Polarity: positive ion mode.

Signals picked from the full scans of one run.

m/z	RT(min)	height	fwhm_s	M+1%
230.141	7.91	2.7e3	4	-
677.549	7.92	8.7e3	13	-
329.271	7.92	8.2e3	12	47
217.107	7.92	7.1e3	3	-
280.098	7.92	4.0e3	7	-
145.954	7.92	4.3e3	27	-
140.996	7.93	1.3e4	38	-
565.364	7.93	7.8e3	3	-
472.363	7.93	6.7e3	23	-
638.451	7.93	4.1e3	12	-
797.453	7.93	3.1e3	10	-
143.959	7.94	9.2e3	26	-
569.569	7.94	2.4e3	8	-
790.553	7.94	2.3e3	3	-
142.988	7.94	6.5e3	27	-
236.073	7.94	4.7e3	4	-
824.553	7.94	4.2e3	22	-
428.335	7.95	8.1e3	21	-
328.323	7.95	4.0e3	4	-
384.309	7.95	3.2e3	14	-
844.523	7.95	3.1e3	14	51
713.498	7.95	5.0e3	8	-
699.532	7.96	9.1e3	12	-
850.556	7.96	5.3e3	13	-
889.527	7.96	4.1e3	15	-
282.281	7.96	2.8e3	2	-
799.543	7.96	2.8e3	21	-
217.104	7.96	7.4e3	6	-
913.527	7.96	3.3e3	19	47
184.985	7.98	1.7e4	32	7
538.336	7.98	1.1e4	5	-
247.167	7.98	3.9e3	16	-
189.113	7.98	3.5e3	76	-
825.480	7.98	3.2e3	36	52
481.363	7.98	2.6e3	5	-
536.410	7.98	2.5e3	4	-
166.104	7.99	5.1e3	15	-
626.404	7.99	3.4e3	3	-
667.562	7.99	4.9e3	4	47
769.574	7.99	2.5e3	5	-
770.499	8.00	3.0e3	4	-
184.072	8.00	1.8e4	48	-
284.297	8.01	1.9e4	2	-
332.334	8.01	1.4e4	3	-
256.265	8.01	1.0e4	2	-
393.215	8.01	8.0e3	2	-
310.310	8.01	6.5e3	2	-
280.098	8.01	6.0e3	4	-
382.317	8.01	4.4e3	2	-
132.056	8.01	3.5e3	3	-
389.197	8.01	1.5e4	3	-
789.621	8.01	1.3e4	48	-
785.584	8.01	1.3e4	49	-
377.242	8.01	1.3e4	3	21
568.566	8.01	6.2e3	21	36
111.020	8.01	6.1e3	30	-
496.368	8.01	4.6e3	4	-
562.425	8.01	2.5e3	3	-
387.197	8.01	2.3e3	2	-
542.358	8.02	1.2e4	4	25
746.597	8.02	7.9e3	50	41
665.467	8.02	7.7e3	53	-
744.593	8.02	6.5e3	35	-
391.194	8.02	4.7e3	3	-
445.336	8.02	4.2e3	56	-
760.868	8.02	4.1e3	9	-
729.586	8.02	4.0e3	43	-
772.613	8.02	3.2e3	54	-
770.610	8.02	3.1e3	35	-
229.142	8.02	7.4e3	7	-
889.525	8.02	3.2e3	15	-
813.683	8.02	2.9e3	20	-
518.355	8.02	2.7e3	6	-
321.314	8.02	2.6e3	7	-
489.361	8.03	7.4e3	78	-
422.300	8.03	5.2e3	6	19
342.278	8.03	4.1e3	11	-
360.322	8.03	2.6e3	6	-
745.595	8.03	3.2e3	44	-
425.378	8.04	1.2e4	3	30
538.424	8.04	1.1e4	3	28
560.410	8.04	8.3e3	6	34
443.389	8.04	4.3e3	3	-
230.138	8.04	2.6e3	4	-
709.488	8.05	3.1e3	4	-
604.442	8.05	2.6e3	2	52
466.534	8.06	4.9e3	4	31
190.107	8.06	2.8e3	55	-
327.195	8.06	2.4e3	9	-
893.560	8.06	4.0e3	6	-
750.537	8.06	3.5e3	17	-
608.465	8.07	4.7e3	12	34
774.611	8.07	3.7e3	34	47
867.542	8.07	1.0e4	33	44
564.438	8.07	5.4e3	4	32
550.424	8.07	4.1e3	21	-
863.509	8.07	3.0e3	23	66
282.277	8.07	2.5e3	9	-
433.270	8.08	1.1e4	14	24
896.541	8.08	2.4e3	10	-
218.151	8.09	3.2e3	10	-
835.665	8.09	3.0e3	24	-
630.445	8.09	3.0e3	11	48
882.492	8.09	2.9e3	34	-
586.421	8.09	2.8e3	4	50
769.573	8.09	2.9e3	3	-
794.585	8.10	4.1e3	3	-
461.298	8.10	2.4e3	12	-
739.517	8.10	2.6e3	5	-
896.548	8.10	2.4e3	3	-
199.188	8.11	7.9e3	60	-
797.517	8.11	2.4e3	13	-
158.153	8.12	3.4e3	36	-
280.098	8.12	3.1e3	3	-
236.070	8.12	5.1e3	10	-
709.493	8.12	3.5e3	13	-
546.394	8.12	2.4e3	9	-
339.287	8.13	6.5e3	9	-
642.511	8.13	3.0e3	2	-
305.157	8.13	3.6e3	70	-
413.267	8.14	1.2e4	23	26
764.546	8.14	2.4e3	4	-
782.851	8.14	2.0e4	3	-
850.554	8.14	1.8e4	4	35
768.577	8.14	1.8e4	4	28
766.567	8.14	1.4e4	3	33
339.182	8.14	1.1e4	4	19
495.246	8.14	9.0e3	7	-
481.364	8.14	8.7e3	3	34
301.075	8.14	6.6e3	20	-
848.538	8.14	6.6e3	4	30
741.532	8.14	6.2e3	35	-
794.590	8.14	6.1e3	7	-
790.561	8.14	5.9e3	15	34
876.569	8.14	5.8e3	6	42
666.478	8.14	5.6e3	9	39
796.518	8.14	5.6e3	36	-
770.500	8.14	5.3e3	15	56
846.520	8.14	4.9e3	5	35
820.519	8.14	4.5e3	31	-
816.587	8.14	4.0e3	4	37
670.426	8.14	3.4e3	3	23
725.830	8.14	3.0e3	2	-
378.212	8.14	2.7e3	3	-
599.503	8.14	2.7e3	63	-
271.158	8.14	2.6e3	3	-
604.435	8.14	2.5e3	31	-
625.391	8.15	1.7e4	43	34
265.253	8.15	1.7e4	3	22
380.208	8.15	1.5e4	3	22
834.596	8.15	1.3e4	13	31
812.561	8.15	1.2e4	3	33
798.539	8.15	1.0e4	28	-
854.564	8.15	8.1e3	21	41
792.581	8.15	5.3e3	6	-
836.610	8.15	4.5e3	15	36
856.576	8.15	4.0e3	12	41
740.528	8.15	4.0e3	24	-
872.538	8.15	3.7e3	7	-
896.534	8.15	3.2e3	5	45
283.261	8.15	2.7e3	4	-
327.225	8.15	2.6e3	2	-
793.547	8.15	2.6e3	8	-
822.529	8.15	2.4e3	24	-
748.526	8.15	6.5e3	21	52
713.445	8.15	4.5e3	14	-
767.568	8.15	4.0e3	4	-
598.493	8.15	4.0e3	3	-
362.237	8.15	3.1e3	25	-
283.265	8.15	2.9e3	3	-
220.023	8.16	4.3e3	36	-
598.485	8.16	3.7e3	4	-
865.515	8.16	2.9e3	9	-
681.575	8.17	8.4e3	3	42
554.463	8.17	5.5e3	3	32
559.411	8.18	3.6e3	3	-
158.153	8.18	2.9e3	58	-
230.138	8.18	2.5e3	3	-
651.565	8.18	5.6e3	4	42
196.312	8.18	4.6e3	45	-
559.417	8.18	3.3e3	3	-
220.026	8.19	4.4e3	5	-
792.567	8.19	2.8e3	9	-
510.436	8.19	4.3e3	3	31
357.137	8.20	7.1e3	83	-
280.098	8.20	3.5e3	2	-
194.153	8.20	1.7e4	107	14
466.408	8.20	2.6e3	3	-
471.364	8.21	6.7e3	3	-
383.203	8.21	8.2e3	22	-
719.627	8.21	6.0e3	3	46
512.501	8.21	2.8e3	4	41
280.095	8.22	3.6e3	12	-
230.141	8.22	2.9e3	5	-
421.233	8.23	2.7e3	23	-
831.568	8.23	1.4e4	18	-
496.376	8.23	3.2e3	3	-
728.579	8.23	2.9e3	15	-
199.037	8.23	2.4e3	3	-
247.167	8.24	4.2e3	5	-
136.021	8.24	4.9e3	171	-
471.334	8.24	3.2e3	8	-
359.241	8.25	6.1e3	74	-
516.384	8.25	4.0e3	6	-
494.565	8.25	1.5e4	3	35
354.285	8.25	6.7e3	71	-
665.459	8.25	5.3e3	2	-
280.098	8.25	3.7e3	8	-
856.584	8.25	2.7e3	7	-
399.249	8.25	2.6e3	21	-
218.151	8.26	2.9e3	10	-
165.112	8.26	3.8e3	156	-
731.538	8.26	3.3e3	6	-
384.310	8.26	2.9e3	22	-
744.569	8.28	5.3e3	4	-
706.589	8.29	3.6e3	14	23
568.566	8.29	3.1e3	5	-
311.313	8.30	4.6e3	12	-
336.324	8.30	4.1e3	4	-
149.081	8.30	5.4e3	59	-
640.586	8.30	4.6e3	3	45
217.104	8.31	8.0e3	19	-
610.577	8.31	7.0e3	3	38
820.523	8.31	5.0e3	20	-
247.167	8.31	4.6e3	30	-
718.537	8.31	3.0e3	8	-
706.599	8.33	3.5e3	3	-
406.264	8.33	6.2e3	22	-
677.558	8.33	4.7e3	12	38
516.389	8.33	3.8e3	12	-
445.338	8.33	3.4e3	4	21
699.537	8.33	3.3e3	11	-
718.548	8.33	2.7e3	3	-
236.070	8.34	4.7e3	2	17
767.547	8.34	2.5e3	11	-
889.526	8.35	4.4e3	19	-
724.519	8.36	2.5e3	8	-
748.529	8.36	2.7e3	6	-
341.303	8.37	4.9e3	3	20
312.090	8.37	4.5e3	4	17
284.292	8.37	3.7e3	3	-
229.142	8.37	7.8e3	3	-
272.156	8.37	2.5e3	6	-
744.557	8.38	8.8e3	15	-
766.544	8.38	5.9e3	18	46
355.069	8.39	2.8e3	2	32
371.099	8.39	2.8e3	3	35
633.150	8.39	4.6e3	3	62
471.328	8.39	2.9e3	3	-
516.381	8.40	3.3e3	3	-
445.331	8.40	3.1e3	3	-
745.560	8.41	3.3e3	10	-
230.141	8.41	2.8e3	11	-
669.424	8.42	3.6e3	2	-
284.292	8.43	2.7e3	3	-
471.334	8.44	2.7e3	4	-
292.113	8.44	2.4e3	24	-
776.583	8.45	4.7e3	3	-
522.596	8.45	1.6e4	4	34
706.597	8.45	3.4e3	14	-
737.518	8.47	4.4e3	5	51
229.139	8.47	8.2e3	7	-
693.492	8.48	8.3e3	5	34
688.535	8.49	1.6e4	4	35
209.203	8.51	1.9e4	3	-
312.327	8.51	7.5e3	3	-
280.099	8.51	7.4e3	8	-
478.335	8.51	5.8e3	2	-
167.992	8.51	5.5e3	2	-
132.055	8.51	3.8e3	1	-
179.063	8.51	2.8e3	1	-
122.096	8.51	2.4e3	9	-
649.465	8.51	1.6e4	4	34
685.434	8.51	1.1e4	13	39
709.508	8.51	9.1e3	13	-
236.070	8.51	6.0e3	16	-
607.388	8.51	3.1e3	11	-
218.151	8.51	2.8e3	4	-
515.358	8.51	2.5e3	24	-
584.488	8.52	6.2e3	4	36
427.304	8.52	5.6e3	26	-
621.439	8.52	5.6e3	13	27
665.460	8.52	5.5e3	18	-
811.600	8.52	4.3e3	15	-
471.331	8.52	3.9e3	10	-
768.577	8.52	2.5e3	5	-
556.456	8.52	1.9e4	4	30
229.142	8.52	9.5e3	19	-
261.130	8.52	7.6e3	53	-
540.462	8.52	6.8e3	4	33
792.584	8.52	3.9e3	11	-
628.516	8.52	3.6e3	4	46
473.361	8.53	9.2e3	4	23
166.105	8.53	6.4e3	24	-
518.387	8.53	6.3e3	4	22
512.429	8.53	6.0e3	5	34
638.611	8.53	4.3e3	4	44
689.549	8.54	4.4e3	2	-
850.558	8.54	2.4e3	3	-
236.073	8.55	4.9e3	6	-
516.388	8.55	2.8e3	13	-
164.117	8.57	2.6e3	72	-
218.148	8.58	2.5e3	7	-
689.556	8.58	4.3e3	8	-
766.571	8.59	7.7e3	12	-
217.104	8.59	7.7e3	4	-
220.023	8.59	5.4e3	2	-
413.474	8.59	1.5e4	2	-
149.023	8.59	1.2e4	4	-
167.033	8.59	3.2e3	5	-
429.241	8.60	6.2e3	3	26
121.028	8.60	3.5e3	4	-
280.095	8.60	3.4e3	4	-
230.141	8.60	2.9e3	13	-
711.546	8.60	2.4e3	3	-
125.084	8.60	2.0e4	75	-
767.575	8.61	3.6e3	10	-
166.104	8.62	6.3e3	22	-
163.096	8.62	2.8e3	3	-
220.026	8.63	5.5e3	4	-
621.434	8.63	3.8e3	4	-
234.040	8.65	2.0e4	149	-
401.338	8.65	3.9e3	3	-
734.565	8.65	3.7e3	11	-
768.587	8.65	2.5e3	12	-
218.151	8.65	2.4e3	4	-
669.418	8.65	3.7e3	8	-
383.204	8.65	3.6e3	20	-
754.534	8.66	1.9e4	9	38
807.570	8.66	1.3e4	7	-
425.214	8.66	4.9e3	40	22
236.073	8.66	4.6e3	4	15
248.055	8.66	4.1e3	141	-
459.302	8.66	7.5e3	3	32
220.023	8.66	5.3e3	27	-
504.359	8.66	3.5e3	4	38
235.043	8.66	2.9e3	113	-
481.285	8.66	2.8e3	3	30
310.308	8.66	2.4e3	9	27
217.107	8.67	6.3e3	2	-
403.242	8.67	3.0e3	3	33
785.585	8.67	1.8e4	11	-
306.132	8.67	2.6e3	29	-
550.629	8.69	8.1e3	5	40
217.104	8.71	6.0e3	2	-
280.095	8.71	2.4e3	3	-
621.440	8.72	2.8e3	7	-
230.144	8.72	2.5e3	3	-
321.313	8.75	3.3e3	4	23
229.139	8.78	6.3e3	3	-
312.326	8.84	1.0e4	4	21
441.297	8.87	4.1e3	7	-
419.315	8.87	3.3e3	5	30
734.569	8.87	2.4e3	4	32
407.368	8.88	8.5e3	3	29
443.389	8.88	7.0e3	3	-
229.139	8.88	5.3e3	2	-
236.073	8.89	3.1e3	3	-
560.502	8.90	5.7e3	6	38
520.509	8.91	1.5e4	6	34
706.536	8.91	4.9e3	23	-
125.082	8.97	1.5e4	2	-
312.328	9.00	8.1e3	1	-
280.096	9.00	6.0e3	1	-
393.210	9.00	5.6e3	2	-
167.994	9.00	5.5e3	1	-
375.213	9.00	4.8e3	3	-
382.316	9.00	3.4e3	1	-
133.064	9.00	2.7e3	2	-
339.348	9.00	2.5e3	4	-
734.567	9.01	2.6e3	31	25
279.092	9.03	7.3e3	3	-
229.142	9.03	5.1e3	6	-
236.073	9.05	3.4e3	7	-
270.279	9.06	2.5e3	6	-
236.070	9.11	2.9e3	3	-
444.329	9.15	2.9e3	3	-
166.103	9.16	5.8e3	20	-
236.073	9.17	3.2e3	11	-
444.336	9.19	2.7e3	2	-
270.275	9.21	2.9e3	4	-
220.023	9.22	5.3e3	13	17
787.601	9.22	2.7e3	5	-
217.104	9.23	5.8e3	3	-
190.958	9.24	2.9e3	25	-
229.139	9.25	4.9e3	2	-
147.931	9.26	1.7e4	66	-
149.931	9.26	1.7e4	68	-
229.142	9.27	4.8e3	2	-
806.570	9.27	4.0e3	3	-
270.279	9.27	2.7e3	2	-
217.107	9.28	6.2e3	4	-
270.275	9.30	2.4e3	2	-
787.602	9.32	2.6e3	23	-
220.026	9.34	4.6e3	5	-
720.536	9.37	5.3e3	5	46
190.958	9.39	2.8e3	29	-
166.107	9.39	5.3e3	4	-
229.139	9.40	6.2e3	4	-
236.073	9.40	3.4e3	8	-
